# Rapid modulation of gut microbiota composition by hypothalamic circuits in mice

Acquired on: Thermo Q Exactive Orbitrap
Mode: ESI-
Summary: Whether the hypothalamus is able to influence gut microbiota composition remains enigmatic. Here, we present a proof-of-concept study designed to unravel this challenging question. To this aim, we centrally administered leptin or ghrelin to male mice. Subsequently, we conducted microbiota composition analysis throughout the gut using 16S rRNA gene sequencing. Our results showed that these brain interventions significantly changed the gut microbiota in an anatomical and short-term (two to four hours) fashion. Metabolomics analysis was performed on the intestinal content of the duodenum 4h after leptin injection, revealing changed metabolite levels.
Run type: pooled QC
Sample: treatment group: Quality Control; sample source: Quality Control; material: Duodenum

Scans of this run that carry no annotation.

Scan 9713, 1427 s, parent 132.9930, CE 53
68.9958 [999]
91.9905 [642]
107.9285 [286]
72.9058 [254]
51.8987 [235]

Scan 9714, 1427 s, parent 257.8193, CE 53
91.9911 [999]
165.8165 [531]
181.0736 [530]
186.0595 [487]
125.0154 [447]

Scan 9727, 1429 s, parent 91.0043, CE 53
70.6984 [999]
73.9124 [898]
51.2008 [801]

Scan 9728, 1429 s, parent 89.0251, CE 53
89.0252 [999]
87.0096 [27]
71.0139 [26]
62.3561 [18]
71.3629 [17]
51.6588 [16]
54.4457 [16]
50.5508 [16]
71.2840 [16]
55.4080 [16]
52.1640 [15]

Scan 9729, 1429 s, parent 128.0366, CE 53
128.0367 [999]
91.9907 [144]
63.1000 [64]
75.0935 [62]
77.1926 [60]
56.4129 [53]

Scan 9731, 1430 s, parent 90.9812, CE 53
75.0921 [999]
53.5383 [883]
50.3391 [853]

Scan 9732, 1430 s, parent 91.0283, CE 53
69.1296 [999]
50.4447 [880]
59.3526 [871]

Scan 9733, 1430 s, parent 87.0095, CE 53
77.2090 [999]
58.5359 [933]
60.4824 [777]

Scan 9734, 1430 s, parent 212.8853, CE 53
120.9001 [999]
61.9883 [797]
108.9518 [168]
70.9558 [147]
132.1300 [146]
66.0965 [135]

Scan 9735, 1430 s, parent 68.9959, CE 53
58.4703 [999]
60.4049 [994]

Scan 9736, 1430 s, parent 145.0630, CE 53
131.1584 [999]
123.6933 [875]
140.6818 [770]
51.1298 [699]
85.8965 [663]

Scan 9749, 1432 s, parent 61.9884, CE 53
61.9884 [999]

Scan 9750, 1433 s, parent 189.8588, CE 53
61.9883 [999]
143.8665 [628]
161.8771 [371]
189.8593 [49]

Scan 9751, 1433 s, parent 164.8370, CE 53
164.8372 [999]
91.9907 [186]
128.4973 [149]
112.6521 [140]
54.5187 [137]
50.6542 [116]
74.8810 [116]
63.2991 [109]
85.5515 [103]
50.2383 [101]

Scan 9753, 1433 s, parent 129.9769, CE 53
61.9883 [999]

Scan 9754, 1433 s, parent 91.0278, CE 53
74.0140 [999]
76.8290 [983]
78.1173 [889]
82.5429 [759]
60.6842 [738]
57.0202 [674]

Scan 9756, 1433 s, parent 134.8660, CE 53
92.0263 [999]
134.8670 [659]
65.0147 [495]
89.0250 [301]
91.9918 [243]
66.0099 [157]
128.0272 [120]

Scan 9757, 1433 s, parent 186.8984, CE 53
61.9883 [999]
122.8958 [498]
124.9630 [114]
91.9892 [106]

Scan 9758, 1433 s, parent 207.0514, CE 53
91.9912 [999]
61.9885 [856]
126.9934 [523]
54.0156 [461]

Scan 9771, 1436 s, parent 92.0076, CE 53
89.6989 [999]
66.4414 [806]

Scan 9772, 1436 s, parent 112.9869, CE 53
68.9958 [999]

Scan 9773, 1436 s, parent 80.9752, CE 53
74.1154 [999]
55.6898 [958]
70.7160 [908]
65.9275 [877]

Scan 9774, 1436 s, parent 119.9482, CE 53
61.9883 [999]
91.9915 [81]
112.3583 [58]
113.7750 [53]
71.4273 [51]
82.2511 [48]
50.5414 [45]
53.6873 [44]
53.7052 [42]

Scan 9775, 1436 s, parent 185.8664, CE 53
61.9883 [999]
139.8746 [526]
157.8848 [459]
57.9757 [146]
64.0827 [92]

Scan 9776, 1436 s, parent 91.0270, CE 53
63.9342 [999]
86.6927 [975]
50.1109 [850]
53.9739 [797]
55.2343 [734]

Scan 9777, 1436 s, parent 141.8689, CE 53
57.9778 [999]
124.3075 [877]
98.6724 [777]
59.0387 [717]
58.4351 [706]

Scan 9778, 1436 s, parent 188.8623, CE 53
61.9884 [999]
142.8698 [317]
124.8923 [236]
137.1033 [175]
75.9267 [141]

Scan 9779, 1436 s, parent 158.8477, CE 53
158.8477 [999]
91.9912 [457]
88.1436 [440]
150.9337 [405]
71.4418 [374]

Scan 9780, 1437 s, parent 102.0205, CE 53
92.6945 [999]
72.4490 [913]
89.3135 [867]
54.5005 [843]
87.4976 [808]
59.8552 [771]

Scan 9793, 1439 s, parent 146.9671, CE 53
61.9884 [999]

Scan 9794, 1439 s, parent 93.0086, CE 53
62.3145 [999]
61.7623 [908]
51.0340 [825]

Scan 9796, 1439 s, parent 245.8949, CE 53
61.9884 [999]

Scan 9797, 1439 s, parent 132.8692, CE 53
132.8693 [999]
68.9959 [664]
91.9912 [366]
112.9871 [199]
116.9592 [165]

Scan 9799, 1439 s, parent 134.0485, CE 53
134.0487 [999]
86.6977 [353]
74.2121 [323]
100.6888 [305]
125.4245 [303]
91.3137 [290]
91.9913 [285]
77.3699 [270]
78.8211 [266]
78.1144 [263]
79.3195 [256]

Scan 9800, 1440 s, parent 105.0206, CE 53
59.0138 [999]
69.2054 [115]
67.4024 [106]
97.3651 [102]
59.1974 [101]

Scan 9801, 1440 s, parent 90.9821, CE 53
67.0691 [999]
53.9997 [992]
68.9299 [934]
50.0590 [760]
55.9003 [726]

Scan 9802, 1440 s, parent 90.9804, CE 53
73.5256 [999]
87.6159 [862]
58.1864 [825]
55.3440 [769]

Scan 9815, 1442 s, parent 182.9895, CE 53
68.9959 [999]
112.9871 [232]

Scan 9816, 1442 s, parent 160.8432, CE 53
160.8435 [999]
91.9893 [39]
129.1103 [38]
91.9939 [33]
69.0073 [27]

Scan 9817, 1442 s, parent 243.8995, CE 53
61.9883 [999]

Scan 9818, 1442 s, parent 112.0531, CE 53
112.0530 [999]
91.9896 [130]
64.0612 [84]
91.1261 [76]
57.0307 [72]

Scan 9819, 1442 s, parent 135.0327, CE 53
92.0263 [999]
135.0325 [730]
89.0253 [373]
65.0147 [319]
91.9912 [127]
66.0097 [105]

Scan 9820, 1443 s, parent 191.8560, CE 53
61.9884 [999]
145.8636 [435]
163.8745 [285]
91.9928 [87]
58.9000 [56]

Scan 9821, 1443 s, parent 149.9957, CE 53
109.6129 [999]
115.5657 [987]
78.1710 [889]
91.5447 [860]
70.3295 [727]
55.4550 [708]
59.9721 [667]

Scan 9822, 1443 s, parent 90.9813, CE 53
88.8372 [999]
71.0856 [950]
76.7724 [859]
71.1126 [852]

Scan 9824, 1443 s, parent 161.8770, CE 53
143.8669 [999]
161.8773 [523]
91.9931 [252]
158.0211 [214]
61.9884 [187]
62.8965 [179]

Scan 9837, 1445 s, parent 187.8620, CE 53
61.9884 [999]
141.8695 [676]
159.8801 [418]
187.8619 [51]

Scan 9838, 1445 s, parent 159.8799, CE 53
141.8696 [999]
61.9883 [523]
159.8804 [519]
91.9914 [267]
60.0834 [134]

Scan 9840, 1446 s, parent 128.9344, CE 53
84.9438 [999]
76.2237 [306]
90.4561 [297]
89.8387 [275]
89.3111 [272]
106.9838 [257]
51.4012 [248]

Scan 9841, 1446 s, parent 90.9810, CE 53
71.1292 [999]
51.1923 [877]
60.8700 [867]
59.3001 [782]
58.7525 [756]

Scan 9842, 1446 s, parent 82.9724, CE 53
64.8045 [999]
75.4098 [989]

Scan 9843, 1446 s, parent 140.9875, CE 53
91.9922 [999]
68.0063 [449]
103.0998 [418]
89.9068 [390]
83.0116 [352]
84.9142 [349]

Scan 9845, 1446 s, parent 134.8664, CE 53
92.0263 [999]
134.8665 [780]
65.0146 [503]
89.0250 [321]
66.0099 [143]
53.0703 [102]

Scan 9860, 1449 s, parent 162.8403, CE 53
162.8405 [999]
61.9883 [127]
94.0192 [35]
83.0668 [26]

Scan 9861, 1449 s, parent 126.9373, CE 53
82.9468 [999]
75.2258 [172]
62.7255 [142]

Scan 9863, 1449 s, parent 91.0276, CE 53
78.5304 [999]
71.4984 [826]
52.1528 [821]
78.1912 [792]

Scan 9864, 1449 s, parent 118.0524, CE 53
74.0250 [999]
72.0093 [420]
116.4753 [418]
91.9924 [404]
53.1485 [329]
61.8668 [305]
55.5887 [299]

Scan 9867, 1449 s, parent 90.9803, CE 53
58.4557 [999]
63.9372 [908]
63.5238 [880]

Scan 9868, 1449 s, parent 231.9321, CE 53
61.9884 [999]
91.9914 [283]
146.1035 [146]
97.0785 [114]

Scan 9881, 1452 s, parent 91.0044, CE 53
83.5311 [999]
51.8369 [997]
87.3379 [957]
64.9056 [898]
